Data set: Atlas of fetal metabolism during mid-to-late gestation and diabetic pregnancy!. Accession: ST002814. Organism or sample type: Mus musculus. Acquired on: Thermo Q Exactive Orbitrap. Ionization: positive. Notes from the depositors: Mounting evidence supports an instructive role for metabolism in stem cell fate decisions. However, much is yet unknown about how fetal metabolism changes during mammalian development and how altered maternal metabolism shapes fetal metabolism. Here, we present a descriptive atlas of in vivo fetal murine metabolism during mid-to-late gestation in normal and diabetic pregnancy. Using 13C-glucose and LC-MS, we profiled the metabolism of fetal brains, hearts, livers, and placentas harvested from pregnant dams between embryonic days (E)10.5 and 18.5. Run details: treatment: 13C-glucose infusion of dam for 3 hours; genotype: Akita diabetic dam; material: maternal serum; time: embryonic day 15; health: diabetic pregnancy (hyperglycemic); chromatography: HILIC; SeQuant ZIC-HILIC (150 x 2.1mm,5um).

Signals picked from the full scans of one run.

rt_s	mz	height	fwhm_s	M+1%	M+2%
1379	541.0412	1.0e4	51	-	-
1382	279.1581	2.1e5	30	16	-
1382	290.2679	1.2e5	27	15	-
1382	432.2364	1.2e5	27	27	-
1382	278.2104	1.0e5	20	18	-
1382	296.2573	7.9e4	20	21	-
1382	415.2098	6.4e4	27	28	-
1382	212.0132	5.4e4	51	-	-
1382	295.2369	4.7e4	27	-	-
1382	330.1686	4.5e4	37	22	-
1382	310.2363	3.7e4	20	-	-
1382	401.2462	3.3e4	30	-	-
1382	258.2418	3.1e4	27	-	-
1382	288.2522	2.7e4	27	-	-
1382	332.2781	2.6e4	30	-	-
1382	330.2162	2.6e4	17	-	-
1382	524.3692	2.6e4	20	-	-
1382	222.1482	2.5e4	20	-	-
1382	405.1979	2.5e4	34	-	-
1382	244.2262	2.3e4	27	-	-
1382	313.9820	2.2e4	44	-	-
1382	315.2518	2.1e4	20	-	-
1382	318.9376	2.1e4	44	-	-
1382	318.2990	2.1e4	30	-	-
1382	370.2320	2.0e4	30	-	-
1382	258.2054	1.9e4	30	-	-
1382	246.1954	1.8e4	23	-	-
1382	262.2369	1.7e4	17	-	-
1382	306.2990	1.6e4	27	-	-
1382	350.3252	1.5e4	20	-	-
1382	297.1586	1.5e4	27	-	-
1382	257.2212	1.5e4	27	-	-
1382	161.0956	1.4e4	34	-	-
1382	447.9117	1.4e4	20	-	-
1382	310.1999	1.4e4	24	-	-
1382	394.3513	1.4e4	34	-	-
1382	449.9099	1.3e4	20	-	-
1382	445.1633	1.3e4	34	-	-
1382	316.2834	1.2e4	27	-	-
1382	312.2519	1.2e4	17	-	-
1382	212.1347	1.2e4	17	-	-
1382	256.2261	1.2e4	30	-	-
1382	249.1844	1.1e4	13	-	-
1382	212.1109	1.1e4	40	-	-
1382	294.2415	1.1e4	13	-	-
1382	255.2310	1.0e4	34	-	-
1382	232.1900	9.1e3	23	-	-
1385	228.1951	2.4e5	20	12	-
1385	237.1953	1.9e5	20	14	-
1385	249.1953	1.1e5	20	18	-
1385	238.1793	8.4e4	17	15	-
1385	250.1793	6.6e4	17	-	-
1385	212.1637	6.4e4	17	-	-
1385	256.2625	6.3e4	30	14	-
1385	117.0699	5.8e4	30	-	-
1385	224.2002	4.9e4	17	-	-
1385	212.1279	4.8e4	134	-	-
1385	228.2315	4.4e4	34	-	-
1385	272.2574	3.5e4	17	-	-
1385	338.3403	3.4e4	24	-	-
1385	200.2004	3.3e4	27	-	-
1385	172.1691	3.1e4	20	-	-
1385	400.8862	2.9e4	51	-	-
1385	406.2209	2.7e4	20	-	-
1385	210.1848	2.7e4	30	-	-
1385	220.1688	2.6e4	17	-	-
1385	225.1953	2.5e4	20	-	-
1385	186.1848	2.5e4	30	-	-
1385	180.1013	2.4e4	20	-	-
1385	198.1484	2.3e4	30	-	-
1385	496.3378	2.2e4	23	-	-
1385	267.2055	2.1e4	17	-	-
1385	181.1329	2.0e4	20	-	-
1385	200.1640	2.0e4	27	-	-
1385	214.1795	1.9e4	27	-	-
1385	423.2475	1.9e4	30	-	-
1385	216.1952	1.8e4	20	-	-
1385	433.3552	1.8e4	24	-	-
1385	166.0859	1.7e4	34	-	-
1385	261.1586	1.7e4	17	-	-
1385	293.2211	1.6e4	27	-	-
1385	198.1848	1.5e4	30	-	-
1385	313.1891	1.5e4	27	-	-
1385	300.2885	1.5e4	27	-	-
1385	353.2056	1.5e4	30	-	-
1385	234.1846	1.4e4	17	-	-
1385	212.0525	1.4e4	61	-	-
1385	162.1120	1.4e4	40	-	-
1385	156.1379	1.4e4	27	-	-
1385	223.1798	1.4e4	24	-	-
1385	230.2105	1.4e4	13	-	-
1385	241.0850	1.4e4	34	-	-
1385	214.2159	1.3e4	17	-	-
1385	251.1746	1.3e4	17	-	-
1385	294.2054	1.3e4	27	-	-
1385	146.1171	1.2e4	40	-	-
1385	240.1950	1.2e4	20	-	-
1385	230.1170	1.2e4	17	-	-
1385	219.0983	1.2e4	30	-	-
1385	174.1484	1.2e4	41	-	-
1385	177.1269	1.1e4	30	-	-
1385	170.1535	1.0e4	17	-	-
1385	194.1537	1.0e4	20	-	-
1385	264.2061	9.9e3	17	-	-
1385	222.1843	9.8e3	17	-	-
1385	287.2208	9.4e3	20	-	-
1385	268.1897	8.6e3	27	-	-
1385	195.1125	8.5e3	24	-	-
1389	220.1324	6.3e4	24	-	-
1389	169.1331	5.4e4	27	-	-
1389	616.1740	4.7e4	27	38	-
1389	151.0862	2.8e4	20	-	-
1389	195.1851	1.8e4	17	-	-
1389	184.1690	1.8e4	31	-	-
1389	181.1694	1.4e4	24	-	-
1389	226.1218	1.3e4	17	-	-
1389	162.0909	1.2e4	31	-	-
1389	154.1222	1.1e4	34	-	-
1389	219.1483	9.4e3	61	-	-
1392	274.2729	2.6e5	24	17	-
1392	246.2418	1.4e5	27	17	-
1392	218.2107	4.7e4	27	13	-
1392	202.1221	4.1e4	24	-	-
1392	158.0960	2.6e4	27	-	-
1392	138.0658	1.7e4	49	-	-
1392	226.1584	1.4e4	27	-	-
1392	144.0804	1.4e4	34	-	-
1392	139.1226	8.9e3	31	-	-
1392	198.0908	8.8e3	14	-	-
1395	122.0599	6.2e4	32	-	-
1395	136.1117	8.4e3	36	-	-
1395	171.0884	7.2e3	32	-	-
1395	210.0712	5.5e3	68	-	-
1395	198.1271	5.2e3	14	-	-
1399	315.0784	7.8e4	35	11	-
1399	293.0965	1.8e4	35	-	-
1399	147.0548	7.4e3	43	-	-
1399	198.0547	5.8e3	18	-	-
1403	331.0432	8.6e3	32	-	-
1403	321.9121	4.3e3	25	-	-
1403	474.8910	3.4e3	29	-	-
1410	171.1702	5.3e3	29	-	-
1410	642.6000	4.6e3	36	-	-
1410	134.0444	4.4e3	122	-	-
1414	151.0320	4.4e3	22	-	-
1414	421.1712	3.6e3	79	-	-
1414	124.0391	3.6e3	29	-	-
1417	270.3141	6.0e3	47	-	-
1417	298.3454	4.9e3	36	-	-
1417	368.9970	4.0e3	21	-	-
1417	258.2779	3.7e3	29	-	-
1417	238.1541	3.6e3	32	-	-
1421	147.0759	9.1e3	145	-	-
1421	167.0810	3.2e3	18	-	-
1424	145.9850	4.9e3	108	-	-
1428	242.2831	2.0e4	57	-	-
1428	214.2520	1.5e4	64	-	-
1428	347.0152	1.4e4	89	-	-
1428	213.1950	4.0e3	40	-	-
1432	212.0737	9.2e3	36	-	-
1432	212.1166	6.2e3	36	-	-
1432	392.9580	4.5e3	115	-	-
1432	444.8923	3.3e3	86	-	-
1435	346.0186	1.9e4	100	-	-
1435	346.0076	1.6e4	118	-	-
1435	194.9966	5.3e3	165	-	-
1435	350.0135	4.5e3	65	-	-
1435	180.9810	4.2e3	68	-	-
1435	349.0158	3.9e3	58	-	-
1435	131.1063	3.7e3	43	-	-
1435	368.0006	3.6e3	54	-	-
1435	209.1527	3.5e3	47	-	-
1435	241.2153	3.4e3	25	-	-
1439	200.9673	4.5e3	100	-	-
1439	251.1265	3.9e3	43	-	-
1439	872.7667	3.7e3	18	-	-
1439	536.1628	3.5e3	68	-	-
1442	874.7816	7.2e3	100	60	-
1442	244.2623	4.6e3	25	-	-
1442	141.0654	3.5e3	50	-	-
1446	150.0756	4.0e3	57	-	-
1450	876.7958	4.9e3	79	-	-
1450	452.3924	3.6e3	25	-	-
1453	299.2567	4.3e3	189	-	-
1453	344.0326	3.6e3	25	-	-
1453	346.0300	3.2e3	21	-	-
1457	171.2077	3.4e3	29	-	-
1457	268.1894	3.3e3	43	-	-
1460	388.3403	3.8e3	83	-	-
1460	468.3870	3.5e3	54	-	-
1460	237.1847	3.4e3	25	-	-
1464	262.9423	3.6e3	97	-	-
1467	209.0593	3.6e3	21	-	-
1467	138.0909	3.5e3	46	-	-
1467	199.1321	3.3e3	68	-	-
1467	226.1217	3.2e3	29	-	-
1471	171.1199	4.9e3	97	-	-
1471	258.2052	3.5e3	61	-	-
1471	155.1425	3.4e3	47	-	-
1471	192.1376	3.4e3	29	-	-
